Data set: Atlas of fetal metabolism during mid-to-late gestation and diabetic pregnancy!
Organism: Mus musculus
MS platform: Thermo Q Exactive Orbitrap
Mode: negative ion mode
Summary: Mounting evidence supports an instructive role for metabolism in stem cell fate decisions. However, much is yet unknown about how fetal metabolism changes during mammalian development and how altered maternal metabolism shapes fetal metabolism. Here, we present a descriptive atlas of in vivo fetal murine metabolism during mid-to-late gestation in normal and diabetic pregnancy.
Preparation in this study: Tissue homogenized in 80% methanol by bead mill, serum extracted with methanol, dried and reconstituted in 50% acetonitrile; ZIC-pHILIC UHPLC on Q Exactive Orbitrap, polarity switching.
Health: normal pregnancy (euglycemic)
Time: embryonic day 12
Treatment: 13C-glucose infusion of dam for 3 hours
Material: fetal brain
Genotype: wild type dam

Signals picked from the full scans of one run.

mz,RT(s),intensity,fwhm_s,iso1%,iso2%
139.997,232,2.6e4,19,-,-
400.160,232,2.3e4,16,-,-
339.982,235,1.1e5,38,14,17
182.988,235,1.1e5,29,-,-
235.071,235,9.2e4,22,-,-
164.047,235,7.5e4,22,-,-
276.931,235,6.0e4,188,-,-
150.021,235,5.6e4,38,-,-
199.037,235,4.8e4,35,-,-
165.992,235,4.4e4,29,-,-
193.081,235,3.8e4,48,-,-
170.019,235,3.6e4,45,-,-
165.959,235,2.9e4,38,-,-
163.039,235,2.9e4,32,-,-
172.133,235,1.7e4,32,-,-
147.044,238,1.4e5,19,-,-
90.035,238,1.3e5,12,-,-
182.899,238,9.4e4,22,-,-
82.953,238,6.0e4,16,-,-
166.039,238,4.5e4,42,-,-
353.114,238,3.7e4,16,-,-
208.060,238,3.7e4,38,-,-
184.894,238,3.0e4,38,-,-
248.053,238,3.0e4,19,-,-
99.006,238,2.9e4,67,-,-
260.059,238,2.6e4,25,-,-
74.023,238,2.6e4,32,-,-
167.052,238,2.3e4,232,-,-
417.959,238,2.3e4,29,-,-
110.034,238,2.2e4,54,-,-
275.934,238,2.0e4,83,-,-
410.040,238,1.8e4,89,-,-
216.123,238,1.8e4,32,-,-
282.077,238,1.7e4,19,-,-
338.036,242,2.0e5,25,-,-
164.094,242,7.2e4,22,-,-
133.051,242,7.2e4,42,-,-
92.039,242,7.0e4,32,-,-
350.108,242,6.7e4,38,-,-
164.127,242,6.6e4,19,-,-
204.062,242,5.5e4,19,-,-
410.086,242,5.5e4,22,-,-
351.131,242,5.0e4,22,-,-
182.929,242,4.1e4,57,-,-
165.996,242,4.1e4,48,-,-
366.962,242,4.0e4,26,-,-
201.056,242,3.8e4,32,-,-
355.015,242,3.4e4,32,-,-
184.951,242,3.4e4,70,-,-
184.934,242,3.3e4,22,-,-
166.031,242,3.1e4,42,-,-
375.158,242,3.0e4,22,-,-
166.041,242,3.0e4,22,-,-
198.112,242,2.6e4,45,-,-
257.924,242,2.5e4,105,-,-
168.057,242,2.3e4,163,-,-
433.072,242,2.0e4,16,-,-
234.097,242,2.0e4,22,-,-
187.070,242,1.9e4,38,-,-
89.018,245,1.9e5,35,-,-
270.974,245,1.5e5,29,16,-
192.064,245,1.2e5,26,-,-
91.052,245,1.2e5,22,-,-
182.937,245,1.1e5,26,-,-
115.019,245,6.7e4,29,-,-
296.099,245,6.6e4,35,-,-
93.034,245,6.1e4,26,-,-
116.958,245,5.6e4,279,-,-
164.063,245,5.6e4,26,-,-
93.037,245,5.4e4,29,-,-
164.057,245,4.9e4,32,-,-
411.107,245,4.4e4,51,-,-
408.140,245,4.2e4,22,-,-
164.013,245,4.0e4,26,-,-
269.978,245,3.2e4,26,-,-
290.999,245,3.1e4,29,-,-
279.067,245,3.1e4,19,-,-
94.969,245,2.5e4,73,-,-
290.991,245,2.4e4,22,-,-
211.007,245,2.4e4,19,-,-
266.010,245,1.8e4,70,-,-
288.985,248,2.2e5,29,-,-
221.011,248,2.2e5,26,26,21
224.021,248,2.0e5,26,-,-
92.044,248,1.6e5,32,-,-
188.050,248,1.4e5,26,-,-
90.003,248,1.3e5,22,-,-
250.036,248,9.7e4,124,-,-
258.920,248,6.8e4,210,-,-
92.037,248,6.5e4,35,-,-
273.984,248,6.5e4,29,-,-
243.061,248,6.1e4,32,-,-
227.031,248,5.2e4,19,-,-
118.029,248,4.0e4,26,-,-
166.956,248,3.4e4,70,-,-
133.030,248,3.2e4,29,-,-
148.060,248,3.1e4,29,-,-
334.026,248,3.0e4,32,-,-
194.904,248,2.9e4,45,-,-
172.060,248,2.6e4,64,-,-
190.022,248,2.4e4,19,-,-
190.079,248,2.3e4,16,-,-
80.010,248,2.3e4,228,-,-
421.167,248,2.2e4,51,-,-
181.025,248,2.1e4,124,-,-
138.940,248,2.0e4,105,-,-
196.007,248,1.5e4,19,-,-
305.087,248,1.4e4,16,-,-
360.070,251,2.2e5,35,16,-
245.077,251,2.1e5,32,12,-
90.035,251,1.7e5,29,-,-
291.995,251,1.3e5,29,-,-
90.030,251,7.4e4,19,-,-
287.989,251,7.0e4,26,-,-
106.942,251,6.5e4,45,-,-
359.123,251,5.4e4,45,-,-
298.912,251,5.1e4,105,-,-
174.039,251,4.8e4,38,-,-
336.897,251,4.7e4,73,-,-
103.919,251,4.2e4,45,-,-
233.083,251,3.9e4,26,-,-
411.088,251,3.8e4,32,-,-
137.026,251,3.4e4,255,-,-
192.997,251,3.3e4,26,-,-
410.155,251,3.1e4,13,-,-
328.044,251,2.6e4,26,-,-
236.093,251,2.5e4,13,-,-
194.938,251,2.1e4,25,-,-
260.128,251,2.0e4,139,-,-
162.021,251,2.0e4,22,-,-
182.998,251,1.9e4,26,-,-
89.029,254,1.5e5,29,-,-
217.034,254,1.0e5,29,-,-
223.038,254,9.5e4,26,-,-
149.054,254,6.6e4,29,-,-
239.039,254,4.7e4,26,-,-
184.988,254,3.4e4,45,-,-
119.044,254,1.8e4,26,-,-
174.953,254,1.7e4,73,-,-
226.082,258,1.3e5,29,14,-
154.946,258,5.6e4,29,-,-
145.013,258,5.5e4,38,-,-
174.076,258,4.3e4,29,-,-
343.062,258,3.7e4,38,-,-
166.060,258,3.6e4,32,-,-
289.987,258,3.4e4,26,-,-
173.956,258,3.3e4,41,-,-
219.041,258,2.9e4,23,-,-
159.028,258,2.4e4,29,-,-
158.125,258,2.1e4,130,-,-
372.969,258,2.0e4,45,-,-
208.933,258,1.4e4,19,-,-
135.030,261,1.2e5,29,-,-
130.101,261,6.2e4,16,-,-
152.021,261,5.9e4,19,-,-
184.966,261,5.8e4,44,-,-
151.994,261,5.2e4,13,-,-
304.051,261,4.6e4,16,-,-
181.016,261,3.7e4,23,-,-
229.092,261,2.8e4,32,-,-
235.038,261,2.3e4,22,-,-
230.985,261,1.9e4,200,-,-
117.037,261,1.9e4,41,-,-
134.971,261,1.8e4,60,-,-
325.966,264,1.4e5,19,-,-
396.070,264,1.2e5,16,-,-
79.955,264,8.0e4,92,-,-
298.023,264,7.1e4,19,-,-
173.983,264,5.7e4,26,-,-
398.086,264,5.4e4,16,-,-
130.080,264,4.8e4,29,-,-
371.112,264,4.4e4,13,-,-
253.085,264,3.9e4,245,-,-
363.089,264,3.6e4,16,-,-
342.012,264,3.2e4,19,-,-
122.071,264,2.9e4,32,-,-
164.034,264,2.8e4,67,-,-
381.041,264,2.4e4,13,-,-
403.943,264,2.4e4,13,-,-
185.055,264,1.5e4,92,-,-
226.953,264,1.4e4,95,-,-
161.044,267,1.3e5,41,-,-
151.980,267,6.3e4,26,-,-
301.999,267,6.2e4,23,-,-
153.000,267,4.9e4,16,-,-
151.996,267,4.2e4,16,-,-
196.071,267,3.8e4,29,-,-
324.165,267,3.8e4,19,-,-
144.044,267,3.7e4,25,-,-
131.083,267,3.2e4,29,-,-
184.952,267,2.8e4,83,-,-
152.052,267,2.7e4,25,-,-
418.164,267,2.1e4,13,-,-
152.026,267,1.9e4,13,-,-
200.002,267,1.5e4,134,-,-
793.539,267,1.3e4,32,-,-
220.092,270,1.6e5,29,14,11
306.057,270,1.3e5,16,-,-
270.101,270,8.9e4,29,-,-
308.072,270,7.6e4,16,-,-
130.071,270,5.6e4,44,-,-
152.050,270,5.0e4,32,-,-
130.103,270,3.7e4,38,-,-
350.097,270,3.3e4,25,-,-
130.106,270,2.1e4,22,-,-
256.093,270,1.8e4,41,-,-
370.091,270,1.5e4,13,-,-
235.952,274,1.9e5,16,-,-
348.090,274,7.9e4,35,18,-
280.078,274,7.7e4,13,-,-
130.125,274,7.2e4,25,-,-
273.075,274,6.9e4,19,-,-
236.979,274,6.1e4,13,-,-
130.091,274,5.0e4,28,-,-
444.197,274,3.8e4,19,-,-
142.995,274,3.1e4,38,-,-
256.066,274,3.1e4,16,-,-
286.090,274,3.0e4,32,-,-
272.107,274,2.9e4,25,-,-
142.086,274,2.2e4,48,-,-
467.222,274,2.0e4,13,-,-
222.124,274,1.8e4,25,-,-
130.094,274,1.6e4,19,-,-
129.999,274,1.5e4,108,-,-
185.153,274,1.5e4,92,-,-
176.055,277,1.2e5,32,20,-
160.124,277,9.9e4,32,-,-
266.115,277,9.5e4,32,-,-
281.098,277,8.4e4,25,-,-
236.004,277,8.0e4,31,-,-
130.069,277,6.9e4,41,-,-
152.008,277,6.2e4,28,-,-
220.118,277,5.0e4,35,-,-
130.126,277,4.3e4,35,-,-
300.119,277,3.9e4,19,-,-
411.125,277,3.2e4,32,-,-
123.987,277,2.0e4,13,-,-
185.028,277,1.9e4,44,-,-
150.016,277,1.9e4,28,-,-
187.083,277,1.5e4,25,-,-
169.086,277,1.2e4,47,-,-
204.114,280,9.9e4,38,-,-
136.006,280,7.9e4,32,-,-
130.101,280,6.2e4,22,-,-
179.065,280,5.5e4,35,-,-
201.112,280,4.1e4,41,-,-
250.067,280,3.4e4,13,-,-
185.092,280,2.4e4,31,-,-
130.013,280,2.3e4,38,-,-
322.113,280,2.2e4,25,-,-
132.047,280,1.8e4,25,-,-
127.013,280,1.3e4,76,-,-
156.012,283,2.0e5,32,-,-
157.015,283,1.2e5,25,-,-
112.022,283,8.8e4,32,-,-
253.049,283,7.1e4,31,-,-
131.008,283,4.1e4,28,-,-
158.018,283,4.1e4,25,-,-
112.014,283,4.0e4,28,-,-
131.044,283,3.9e4,32,-,-
113.025,283,2.8e4,34,-,-
584.301,283,2.1e4,13,-,-
94.991,283,2.1e4,95,-,-
586.308,283,1.7e4,13,-,-
363.176,283,1.5e4,22,-,-
131.070,283,1.4e4,25,-,-
113.059,283,1.4e4,83,-,-
390.133,286,1.5e5,32,15,-
144.974,286,1.0e5,66,-,-
184.097,286,8.7e4,28,-,-
198.053,286,3.3e4,28,-,-
381.187,286,2.9e4,22,-,-
296.072,286,2.4e4,31,-,-
127.050,286,2.3e4,63,-,-
215.102,286,2.1e4,35,-,-
245.113,286,1.9e4,15,-,-
233.020,286,1.4e4,12,-,-
189.087,286,1.3e4,22,-,-
195.043,289,9.4e4,28,14,-
146.063,289,8.4e4,15,-,-
342.121,289,8.0e4,15,-,-
118.049,289,6.9e4,41,-,-
148.061,289,5.0e4,13,-,-
148.089,289,4.6e4,22,-,-
209.040,289,2.9e4,28,-,-
232.025,289,2.2e4,25,-,-
231.022,289,2.2e4,25,-,-
116.084,289,2.1e4,19,-,-
116.104,289,2.0e4,22,-,-
162.076,289,1.9e4,25,-,-
159.076,289,1.7e4,28,-,-
178.079,289,1.5e4,16,-,-
154.036,289,1.3e4,19,-,-
112.998,289,1.3e4,25,-,-
329.123,289,1.3e4,22,-,-
150.038,292,1.9e5,22,-,-
74.023,292,1.5e5,25,-,-
244.031,292,1.2e5,19,-,-
98.023,292,9.7e4,38,-,-
145.997,292,7.6e4,19,-,-
283.132,292,7.2e4,31,-,-
265.122,292,6.6e4,19,-,-
322.008,292,6.4e4,31,-,-
188.035,292,5.1e4,25,-,-
100.039,292,3.8e4,28,-,-
153.029,292,3.6e4,34,-,-
212.058,292,3.5e4,31,-,-
182.929,292,3.4e4,127,-,-
265.085,292,3.2e4,25,-,-
148.036,292,3.2e4,16,-,-
147.042,292,2.9e4,25,-,-
184.952,292,2.9e4,50,-,-
143.045,292,2.1e4,28,-,-
84.044,292,1.9e4,25,-,-
382.127,292,1.8e4,16,-,-
322.059,292,1.7e4,12,-,-
357.133,292,1.7e4,22,-,-
119.033,296,1.8e5,54,-,-
182.937,296,1.1e5,19,-,-
95.024,296,7.6e4,31,-,-
134.081,296,6.4e4,31,-,-
293.098,296,6.1e4,22,-,-
233.077,296,4.7e4,28,-,-
148.023,296,4.4e4,12,-,-
168.026,296,3.5e4,28,-,-
182.011,296,3.1e4,28,-,-
137.023,296,2.6e4,50,-,-
160.948,296,2.3e4,127,-,-
211.108,296,2.0e4,60,-,-
418.182,296,2.0e4,66,-,-
178.044,296,1.9e4,25,-,-
157.060,296,1.5e4,73,-,-
192.032,299,1.2e5,41,-,-
126.903,299,1.2e5,22,-,-
146.091,299,7.6e4,28,-,-
104.034,299,5.8e4,25,-,-
209.023,299,5.0e4,22,-,-
267.072,299,4.4e4,31,-,-
82.028,299,3.0e4,28,-,-
154.024,299,2.0e4,22,-,-
380.130,299,1.9e4,12,-,-
176.001,299,1.9e4,19,-,-
134.027,299,1.6e4,12,-,-
406.197,299,1.6e4,12,-,-
70.028,299,1.6e4,15,-,-
145.060,299,1.5e4,41,-,-
210.043,299,1.3e4,22,-,-
320.160,302,2.1e5,19,18,-
203.066,302,1.6e5,25,17,9
337.043,302,1.0e5,28,16,-
146.064,302,8.3e4,19,-,-
404.166,302,3.6e4,41,-,-
320.061,302,3.2e4,28,-,-
199.008,302,2.1e4,13,-,-
225.063,305,1.5e5,25,-,-
182.056,305,1.3e5,22,-,-
182.990,305,1.0e5,34,-,-
102.018,305,9.9e4,35,-,-
414.169,305,6.5e4,25,20,-
184.967,305,5.6e4,32,-,-
180.032,305,5.4e4,19,-,-
320.010,305,5.2e4,25,-,-
171.040,305,5.1e4,31,-,-
185.020,305,4.2e4,22,-,-
206.076,305,3.4e4,22,-,-
342.142,305,1.9e4,16,-,-
86.023,305,1.7e4,111,-,-
241.037,305,1.7e4,22,-,-
401.113,305,1.3e4,22,-,-
230.102,305,1.3e4,22,-,-
155.045,308,1.6e5,22,-,-
259.129,308,1.5e5,28,10,-
199.066,308,8.9e4,16,-,-
199.026,308,7.3e4,12,-,-
338.072,308,7.0e4,16,-,-
140.985,308,6.3e4,77,-,-
136.039,308,6.1e4,29,-,-
316.115,308,5.2e4,16,-,-
199.044,308,4.4e4,32,-,-
346.089,308,3.2e4,16,-,-
199.049,308,2.8e4,22,-,-
242.042,308,2.5e4,22,-,-
154.049,308,2.5e4,25,-,-
385.117,308,2.3e4,19,-,-
158.044,308,2.0e4,25,-,-
199.023,308,2.0e4,19,-,-
116.049,308,1.7e4,22,-,-
199.051,308,1.5e4,19,-,-
229.107,308,1.4e4,28,-,-
293.113,311,1.1e5,29,18,-
122.974,311,8.2e4,70,-,-
373.052,311,4.1e4,19,-,-
80.973,311,4.1e4,25,-,-
425.108,311,3.8e4,19,-,-
298.955,311,3.0e4,22,-,-
434.158,311,2.4e4,22,-,-
361.149,311,2.1e4,185,-,-
167.034,311,2.0e4,25,-,-
240.045,311,1.7e4,60,-,-
193.035,311,1.4e4,19,-,-
